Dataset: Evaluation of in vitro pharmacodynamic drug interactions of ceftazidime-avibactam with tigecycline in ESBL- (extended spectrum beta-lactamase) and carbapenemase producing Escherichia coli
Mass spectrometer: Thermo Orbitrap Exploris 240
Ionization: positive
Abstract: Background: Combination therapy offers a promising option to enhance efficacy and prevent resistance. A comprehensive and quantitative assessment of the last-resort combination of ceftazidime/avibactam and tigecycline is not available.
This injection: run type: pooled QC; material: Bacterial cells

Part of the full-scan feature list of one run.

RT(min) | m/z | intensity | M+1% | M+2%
12.38 | 204.1179 | 5.4e5 | - | -
12.38 | 442.2403 | 5.3e5 | 24 | -
12.40 | 695.8417 | 1.5e6 | 47 | -
12.40 | 365.1848 | 1.2e6 | 17 | -
12.41 | 343.2084 | 6.4e5 | 21 | -
12.41 | 345.2241 | 5.6e5 | - | -
12.43 | 156.0765 | 5.8e6 | - | -
12.43 | 460.3125 | 4.3e6 | 21 | 3
12.43 | 267.1337 | 2.3e6 | 17 | -
12.43 | 388.2300 | 6.5e5 | - | -
12.43 | 84.0806 | 5.5e5 | - | -
12.44 | 176.0551 | 1.7e6 | - | -
12.44 | 497.2587 | 1.2e6 | 60 | -
12.44 | 241.0818 | 1.1e6 | - | -
12.44 | 161.1282 | 1.0e6 | - | -
12.44 | 767.4031 | 9.4e5 | 40 | -
12.44 | 299.0846 | 8.8e5 | - | -
12.44 | 525.7693 | 6.6e5 | 50 | -
12.44 | 389.2141 | 6.5e5 | - | -
12.46 | 362.1554 | 3.5e6 | 16 | -
12.46 | 542.2561 | 9.9e5 | - | -
12.46 | 133.5840 | 9.6e5 | - | -
12.46 | 226.1548 | 8.5e5 | - | -
12.46 | 175.1186 | 8.3e5 | - | -
12.46 | 88.0391 | 6.1e5 | - | -
12.46 | 553.1982 | 6.1e5 | - | -
12.48 | 278.6634 | 2.1e6 | 18 | -
12.48 | 227.1137 | 2.1e6 | 11 | -
12.48 | 161.1282 | 1.1e6 | - | -
12.48 | 429.2451 | 9.2e5 | 18 | -
12.48 | 339.1788 | 6.7e5 | - | -
12.48 | 556.3193 | 6.6e5 | - | -
12.48 | 116.0692 | 6.0e5 | - | -
12.48 | 122.0797 | 5.8e5 | - | -
12.49 | 267.1580 | 1.0e6 | - | -
12.51 | 70.0637 | 5.8e5 | - | -
12.52 | 294.1808 | 4.8e6 | 17 | -
12.52 | 273.1685 | 1.8e6 | - | -
12.52 | 137.0910 | 9.6e5 | - | -
12.54 | 70.0650 | 3.3e6 | - | -
12.54 | 86.0963 | 3.1e6 | - | -
12.54 | 175.1188 | 2.0e6 | - | -
12.54 | 378.1504 | 1.8e6 | 17 | -
12.54 | 420.2219 | 6.0e5 | 45 | -
12.54 | 246.1918 | 5.2e5 | - | -
12.55 | 90.0548 | 3.4e6 | - | -
12.55 | 72.0806 | 2.4e6 | - | -
12.55 | 191.0661 | 1.7e6 | 9 | -
12.55 | 382.1718 | 6.8e5 | 29 | -
12.55 | 84.0806 | 5.8e5 | - | -
12.55 | 490.2504 | 5.6e5 | 27 | -
12.57 | 228.1705 | 3.6e6 | 10 | -
12.57 | 372.2238 | 3.4e6 | 16 | -
12.57 | 247.1785 | 2.5e6 | 9 | 6
12.57 | 72.0794 | 1.2e6 | - | -
12.57 | 147.1127 | 8.5e5 | - | -
12.57 | 129.1021 | 6.9e5 | - | -
12.58 | 217.0817 | 4.6e6 | 8 | -
12.58 | 235.0923 | 2.8e6 | 9 | -
12.58 | 403.2296 | 1.1e6 | 24 | -
12.60 | 150.0581 | 2.5e6 | - | -
12.60 | 517.7721 | 1.9e6 | 58 | -
12.60 | 303.2024 | 1.1e6 | 15 | -
12.60 | 348.1397 | 8.9e5 | 14 | -
12.60 | 360.1399 | 7.1e5 | - | -
12.62 | 86.0963 | 3.1e6 | - | -
12.62 | 404.2025 | 2.2e6 | 20 | -
12.62 | 562.2776 | 1.3e6 | 64 | -
12.65 | 373.1715 | 6.9e5 | - | -
12.66 | 192.0865 | 5.9e6 | 7 | -
12.66 | 306.0817 | 5.1e6 | 14 | 2
12.66 | 299.0999 | 1.2e6 | - | -
12.66 | 415.2115 | 5.2e5 | 53 | -
12.69 | 334.1795 | 1.5e6 | 30 | -
12.69 | 245.1131 | 9.6e5 | 13 | -
12.69 | 386.2396 | 7.5e5 | 18 | -
12.71 | 425.2616 | 3.1e6 | 22 | -
12.71 | 120.0653 | 2.1e6 | - | -
12.71 | 395.2035 | 1.4e6 | - | -
12.71 | 157.1082 | 1.0e6 | 19 | -
12.71 | 532.2671 | 8.8e5 | 54 | -
12.71 | 456.7244 | 6.6e5 | 38 | -
12.71 | 314.1707 | 6.5e5 | 18 | -
12.71 | 325.1391 | 6.2e5 | - | -
12.72 | 402.1868 | 5.1e6 | 19 | 2
12.72 | 727.8880 | 7.6e5 | 71 | -
12.72 | 247.1397 | 5.4e5 | - | -
12.72 | 485.2349 | 5.4e5 | 47 | -
12.72 | 241.1295 | 5.2e5 | - | -
12.74 | 188.1756 | 3.6e6 | 9 | -
12.74 | 519.2592 | 8.6e5 | 40 | -
12.74 | 171.1490 | 5.9e5 | - | -
12.75 | 411.2235 | 5.8e6 | 20 | 2
12.75 | 386.1320 | 1.0e6 | 12 | -
12.75 | 329.1928 | 9.2e5 | - | -
12.75 | 483.2431 | 8.4e5 | 48 | -
12.77 | 244.1570 | 1.7e6 | - | -
12.77 | 244.1587 | 1.7e6 | - | -
12.77 | 347.2285 | 7.2e5 | 23 | -
12.78 | 86.0963 | 3.0e6 | - | -
12.78 | 506.2450 | 1.2e6 | 16 | -
12.78 | 122.5862 | 1.1e6 | - | -
12.78 | 219.1337 | 1.1e6 | - | -
12.78 | 245.0766 | 9.1e5 | - | -
12.78 | 84.0806 | 5.6e5 | - | -
12.80 | 226.1549 | 5.1e6 | 14 | -
12.80 | 245.1628 | 3.2e6 | 7 | 7
12.80 | 407.1955 | 2.4e6 | 17 | 4
12.80 | 303.1118 | 9.5e5 | - | -
12.80 | 487.3233 | 7.8e5 | - | -
12.80 | 227.1388 | 6.9e5 | 10 | -
12.80 | 61.0417 | 6.1e5 | - | -
12.80 | 385.1955 | 5.5e5 | 42 | -
12.82 | 333.2129 | 6.2e6 | 15 | -
12.82 | 166.0861 | 4.6e6 | - | -
12.82 | 70.0650 | 3.3e6 | - | -
12.82 | 70.0637 | 1.9e6 | - | -
12.82 | 415.2185 | 8.4e5 | 24 | -
12.82 | 271.1034 | 5.8e5 | - | -
12.83 | 421.1860 | 2.0e6 | 14 | -
12.83 | 262.1394 | 7.0e5 | 24 | -
12.83 | 590.7881 | 5.8e5 | 76 | -
12.85 | 367.1973 | 1.5e6 | 20 | -
12.85 | 267.1085 | 1.3e6 | 13 | -
12.85 | 532.2832 | 9.3e5 | 20 | -
12.86 | 86.0963 | 3.0e6 | - | -
12.86 | 393.1800 | 7.0e5 | 16 | -
12.89 | 212.0664 | 5.9e5 | - | -
12.91 | 245.0766 | 1.4e6 | 9 | -
12.91 | 258.1446 | 6.1e5 | - | -
12.94 | 386.2144 | 1.8e6 | 16 | -
12.94 | 374.2145 | 1.3e6 | 14 | -
12.94 | 416.7478 | 6.7e5 | 44 | -
12.95 | 310.1871 | 4.0e6 | 17 | -
12.95 | 311.1235 | 1.3e6 | - | -
12.95 | 227.1137 | 1.2e6 | 14 | -
12.95 | 221.0766 | 9.9e5 | - | -
12.95 | 278.1529 | 7.9e5 | - | -
12.97 | 285.2031 | 1.7e6 | 12 | -
12.98 | 364.1347 | 9.0e5 | - | -
13.01 | 523.3415 | 5.5e6 | 20 | -
13.01 | 175.1233 | 5.3e6 | - | -
13.01 | 175.1243 | 4.0e6 | - | -
13.01 | 70.0650 | 3.8e6 | 6 | -
13.01 | 157.1082 | 2.4e6 | 11 | -
13.01 | 175.1499 | 1.9e6 | - | -
13.01 | 130.0973 | 1.9e6 | 7 | -
13.01 | 175.1270 | 1.8e6 | - | -
13.01 | 697.4526 | 1.7e6 | 35 | -
13.01 | 175.1096 | 1.4e6 | - | -
13.01 | 180.1353 | 9.5e5 | - | -
13.01 | 112.0868 | 6.3e5 | - | -
13.03 | 175.1146 | 6.0e6 | 5 | 11
13.03 | 86.0962 | 2.6e6 | - | -
13.03 | 72.0806 | 2.1e6 | 9 | -
13.03 | 175.1259 | 1.5e6 | - | -
13.03 | 175.0880 | 1.4e6 | - | -
13.03 | 355.2503 | 1.3e6 | - | -
13.03 | 512.2933 | 6.7e5 | - | -
13.03 | 529.3614 | 5.4e5 | - | -
13.05 | 399.2380 | 2.5e6 | 15 | 5
13.05 | 197.1006 | 1.3e6 | - | -
13.05 | 175.1116 | 9.2e5 | - | -
13.05 | 115.0864 | 6.3e5 | - | -
13.05 | 228.4166 | 5.2e5 | - | -
13.06 | 175.1507 | 1.5e6 | - | -
13.08 | 175.1225 | 3.4e6 | 19 | -
13.09 | 171.1491 | 9.3e5 | - | -
13.11 | 285.0844 | 1.4e6 | 8 | -
13.11 | 131.1289 | 1.2e6 | - | -
13.11 | 74.0599 | 8.0e5 | - | -
13.14 | 150.0582 | 2.3e6 | - | -
13.14 | 72.0806 | 2.1e6 | - | -
13.14 | 120.0653 | 1.9e6 | - | -
13.14 | 401.2140 | 1.1e6 | 18 | -
13.14 | 416.2248 | 8.3e5 | - | -
13.14 | 201.1107 | 7.9e5 | - | -
13.14 | 429.2452 | 7.6e5 | 19 | -
13.16 | 156.0765 | 1.6e6 | - | -
13.16 | 416.1661 | 1.1e6 | 15 | -
13.16 | 479.7238 | 8.4e5 | 46 | -
13.16 | 311.1731 | 7.9e5 | - | -
13.16 | 432.2198 | 5.2e5 | - | -
13.17 | 84.0791 | 6.3e5 | - | -
13.17 | 239.1137 | 5.4e5 | - | -
13.19 | 166.0861 | 3.9e6 | - | -
13.19 | 192.0865 | 6.2e5 | - | -
13.19 | 372.2238 | 5.7e5 | - | -
13.19 | 474.2556 | 5.4e5 | - | -
13.20 | 303.1119 | 2.3e6 | 10 | -
13.20 | 72.0806 | 2.0e6 | - | -
13.20 | 256.6448 | 8.4e5 | 17 | -
13.20 | 475.2617 | 5.3e5 | - | -
13.20 | 569.7591 | 5.3e5 | 55 | -
13.22 | 244.1653 | 6.0e6 | 14 | -
13.22 | 130.0857 | 4.7e6 | - | -
13.22 | 373.2322 | 6.5e5 | - | -
13.23 | 70.0650 | 2.6e6 | - | -
13.23 | 569.7772 | 9.9e5 | 57 | -
13.25 | 272.1715 | 2.0e6 | - | -
13.25 | 512.2820 | 1.2e6 | 33 | -
13.25 | 258.1941 | 6.5e5 | - | -
13.25 | 240.1704 | 6.3e5 | - | -
13.26 | 346.2081 | 2.6e6 | 18 | -
13.26 | 358.2081 | 1.6e6 | 20 | -
13.26 | 157.1082 | 1.5e6 | - | -
13.26 | 213.0980 | 1.5e6 | - | -
13.26 | 286.1507 | 5.7e5 | - | -
13.26 | 161.1283 | 5.3e5 | - | -
13.28 | 148.1096 | 4.1e6 | 9 | -
13.29 | 136.1062 | 1.6e6 | - | -
13.29 | 101.1072 | 1.2e6 | - | -
13.29 | 173.1283 | 1.1e6 | - | -
13.29 | 284.1714 | 6.8e5 | - | -
13.29 | 477.2700 | 6.2e5 | - | -
13.31 | 225.1265 | 6.2e6 | - | -
13.31 | 269.1493 | 1.0e6 | 22 | -
13.31 | 317.1927 | 6.5e5 | - | -
13.32 | 147.1089 | 4.0e6 | 5 | 9
13.32 | 439.2182 | 3.6e6 | 19 | -
13.32 | 371.2319 | 1.6e6 | 18 | -
13.32 | 130.0898 | 8.2e5 | - | -
13.32 | 373.2078 | 6.7e5 | - | -
13.32 | 131.0831 | 5.9e5 | - | -
13.34 | 104.1262 | 3.8e6 | - | -
13.34 | 85.0841 | 1.6e6 | 10 | -
13.34 | 147.0894 | 7.4e5 | - | -
13.34 | 228.4161 | 5.9e5 | - | -
13.35 | 147.1156 | 3.7e6 | - | -
13.35 | 542.2925 | 1.4e6 | 31 | -
13.35 | 148.1189 | 8.3e5 | - | -
13.35 | 459.2670 | 7.3e5 | - | -
13.35 | 104.1199 | 6.7e5 | - | -
13.35 | 103.1253 | 5.8e5 | - | -
13.35 | 467.2245 | 5.4e5 | - | -
13.35 | 69.0697 | 5.4e5 | - | -
13.37 | 277.1390 | 2.3e6 | 14 | -
13.37 | 290.1456 | 2.1e6 | 10 | -
13.39 | 333.2129 | 5.8e6 | 16 | -
13.39 | 396.2364 | 9.0e5 | 38 | -
13.40 | 375.2235 | 4.2e6 | 17 | -
13.40 | 490.2502 | 3.2e6 | 28 | 4
13.40 | 147.1376 | 7.8e5 | - | -
13.42 | 557.3034 | 2.7e6 | 26 | -
13.42 | 86.0984 | 1.1e6 | - | -
13.42 | 376.2188 | 6.0e5 | - | -
13.42 | 508.2802 | 5.8e5 | - | -
13.43 | 507.2773 | 2.7e6 | 50 | -
13.43 | 331.2084 | 1.4e6 | 15 | -
13.43 | 388.2187 | 6.3e5 | 22 | -
13.45 | 166.0861 | 3.7e6 | - | -
13.45 | 218.1497 | 2.5e6 | 13 | -
13.45 | 128.0704 | 1.3e6 | 9 | -
13.45 | 494.3080 | 7.3e5 | - | -
13.46 | 695.3275 | 9.3e5 | 65 | -
13.46 | 205.1182 | 5.6e5 | - | -
13.48 | 247.6578 | 7.6e5 | - | -
13.48 | 662.3115 | 6.1e5 | - | -
13.49 | 249.0451 | 1.9e6 | - | -
13.49 | 241.0310 | 9.8e5 | - | -
13.49 | 120.0806 | 8.9e5 | - | -
13.49 | 245.0380 | 8.1e5 | - | -
13.49 | 258.1446 | 8.0e5 | 11 | -
13.51 | 285.2030 | 3.3e6 | 12 | -
13.52 | 304.1612 | 1.6e6 | 13 | -
13.52 | 278.6509 | 7.2e5 | 22 | -
13.52 | 143.1052 | 6.9e5 | - | -
13.54 | 132.1017 | 6.2e6 | - | -
13.54 | 304.1743 | 7.6e5 | - | -
13.55 | 329.1928 | 5.2e5 | - | -
13.59 | 213.0981 | 6.0e6 | 9 | -
13.59 | 690.3117 | 9.9e5 | 77 | -
13.60 | 166.0861 | 3.9e6 | - | -
13.60 | 555.2770 | 7.3e5 | 30 | -
13.60 | 192.0865 | 6.8e5 | - | -
13.62 | 501.3753 | 1.1e6 | 24 | -
13.62 | 289.1867 | 7.9e5 | 14 | -
13.62 | 526.2431 | 7.3e5 | 16 | -
13.62 | 251.1914 | 7.0e5 | 30 | -
13.63 | 427.7091 | 1.3e6 | 33 | -
13.63 | 243.1086 | 1.1e6 | - | -
13.63 | 290.1456 | 1.1e6 | 11 | -
13.65 | 397.2555 | 2.9e6 | 19 | 3
13.65 | 148.1163 | 1.7e6 | - | -
13.65 | 277.1391 | 1.0e6 | 15 | -
13.66 | 354.1769 | 9.6e5 | 17 | -
13.66 | 360.1987 | 7.6e5 | 13 | -
13.66 | 409.7524 | 6.5e5 | 40 | -
13.66 | 281.1340 | 5.4e5 | - | -
13.68 | 247.1532 | 8.0e5 | - | -
13.68 | 267.1086 | 5.5e5 | 12 | -
13.69 | 276.1552 | 2.3e6 | 12 | -
13.69 | 72.0806 | 1.9e6 | - | -
13.69 | 129.1021 | 1.7e6 | - | -
13.69 | 507.7514 | 6.3e5 | 37 | -
13.71 | 70.0650 | 5.8e6 | 5 | -
13.74 | 490.2502 | 1.9e6 | 24 | -
13.75 | 421.2115 | 5.3e5 | 41 | -
13.77 | 301.2230 | 3.1e6 | 16 | -
13.77 | 262.1394 | 3.0e6 | 12 | -
13.77 | 481.3162 | 7.0e5 | 20 | -
13.78 | 129.1021 | 4.9e6 | - | -
13.78 | 258.1942 | 7.9e5 | 11 | -
13.80 | 130.0861 | 5.1e6 | - | -
13.80 | 588.4070 | 3.5e6 | 27 | 5
13.80 | 240.1705 | 7.9e5 | 19 | -
13.80 | 129.6037 | 6.0e5 | - | -
13.82 | 294.7073 | 3.2e6 | 33 | -
13.82 | 74.0599 | 6.9e5 | - | -
13.82 | 439.1949 | 6.3e5 | 33 | -
13.83 | 120.0653 | 1.8e6 | - | -
13.83 | 276.1740 | 1.0e6 | - | -
13.83 | 577.7746 | 7.8e5 | 21 | -
13.83 | 450.7117 | 6.5e5 | 34 | -
13.83 | 526.2978 | 6.5e5 | 29 | -
13.85 | 266.1659 | 6.5e5 | 26 | -
13.86 | 166.0860 | 4.0e6 | - | -
13.86 | 243.1086 | 2.0e6 | 12 | -
13.86 | 374.2142 | 6.9e5 | - | -
13.89 | 425.2615 | 4.0e6 | 20 | -
13.89 | 213.1345 | 1.4e6 | - | -
13.89 | 277.1634 | 1.1e6 | - | -
13.89 | 256.6448 | 8.0e5 | 21 | -
13.91 | 72.0806 | 1.9e6 | - | -
13.91 | 512.2820 | 8.6e5 | 23 | -
13.91 | 425.2139 | 7.4e5 | 28 | -
13.91 | 390.2092 | 5.5e5 | - | -
13.92 | 467.7054 | 8.6e5 | 34 | -
13.94 | 690.3116 | 2.6e6 | 70 | -
13.94 | 200.1391 | 2.2e6 | 9 | -
13.94 | 219.1470 | 1.1e6 | 11 | -
13.94 | 240.1315 | 6.2e5 | - | -
13.95 | 84.0806 | 1.6e6 | - | -
13.95 | 360.1986 | 1.2e6 | 14 | -
13.95 | 479.2222 | 5.5e5 | 43 | -
14.00 | 72.0806 | 1.8e6 | - | -
14.02 | 201.1232 | 2.7e6 | 10 | -
14.05 | 166.0860 | 3.9e6 | - | -
14.05 | 120.0653 | 1.7e6 | - | -
14.05 | 74.0599 | 6.2e5 | - | -
14.05 | 724.3722 | 5.3e5 | 47 | -
14.08 | 294.1479 | 5.3e6 | 12 | 4
14.08 | 577.2820 | 6.6e5 | 27 | -
14.09 | 150.0581 | 2.3e6 | - | -
14.09 | 606.8192 | 5.5e5 | 63 | -
14.11 | 334.1605 | 7.8e5 | 16 | -
14.11 | 230.1497 | 6.9e5 | 16 | -
14.11 | 289.1616 | 5.8e5 | - | -
14.11 | 249.1577 | 5.3e5 | - | -
14.12 | 88.0391 | 2.9e6 | 4 | -
14.12 | 489.2410 | 6.5e5 | - | -
14.14 | 371.0248 | 8.0e5 | - | -
14.14 | 405.1977 | 5.9e5 | 20 | -
14.15 | 192.0864 | 1.9e6 | 9 | -
14.15 | 405.2088 | 9.2e5 | 15 | -
14.15 | 252.1628 | 7.3e5 | 22 | -
14.15 | 290.1456 | 6.9e5 | - | -
14.15 | 393.1984 | 6.8e5 | 33 | -
14.17 | 503.3182 | 9.4e5 | 24 | -
14.17 | 256.6448 | 7.5e5 | 22 | -
14.20 | 361.1826 | 3.8e6 | 14 | 3
14.20 | 303.1771 | 8.2e5 | 16 | -
14.21 | 425.2139 | 3.4e6 | 21 | -
14.21 | 275.1711 | 1.1e6 | 11 | -
14.23 | 163.1074 | 6.1e5 | - | -
14.23 | 333.1400 | 5.7e5 | 14 | -
14.25 | 262.1395 | 9.4e5 | 13 | -
14.25 | 532.2718 | 7.1e5 | 27 | -
14.25 | 74.0599 | 7.0e5 | - | -
14.28 | 287.1234 | 5.6e6 | 12 | -
14.28 | 718.8643 | 2.0e6 | 73 | -
14.28 | 173.1282 | 1.1e6 | 12 | -
14.28 | 84.0806 | 1.1e6 | - | -
14.28 | 609.2604 | 5.9e5 | 32 | -
14.29 | 573.2981 | 1.8e6 | 28 | 4
14.29 | 222.6554 | 7.9e5 | 23 | -
14.29 | 186.1235 | 5.5e5 | - | -
14.29 | 347.1921 | 5.4e5 | 19 | -
14.31 | 132.1017 | 6.0e6 | - | -
14.31 | 163.1075 | 5.4e6 | 6 | -
14.31 | 333.1877 | 1.2e6 | 13 | 14
14.31 | 145.0969 | 8.3e5 | - | -
14.31 | 428.7349 | 6.4e5 | - | -
14.32 | 70.0650 | 2.4e6 | - | -
14.32 | 72.0806 | 1.8e6 | - | -
14.32 | 261.1554 | 1.1e6 | 13 | -
14.32 | 318.2131 | 9.4e5 | 14 | -
14.32 | 199.1312 | 7.3e5 | - | -
14.32 | 529.7403 | 6.6e5 | 54 | -
14.34 | 338.1818 | 3.9e6 | 16 | -
14.34 | 494.3079 | 8.5e5 | 27 | -
14.35 | 258.1446 | 1.6e6 | 12 | -
14.35 | 377.2027 | 7.2e5 | 19 | -
14.37 | 86.0963 | 5.2e6 | - | -
14.37 | 668.9926 | 1.2e6 | 25 | -
14.38 | 297.0479 | 2.4e6 | 9 | -
14.38 | 285.1653 | 2.3e6 | 12 | -
14.38 | 570.7849 | 7.6e5 | 65 | -
14.40 | 90.0548 | 2.7e6 | - | -
14.41 | 310.1758 | 3.4e6 | 15 | -
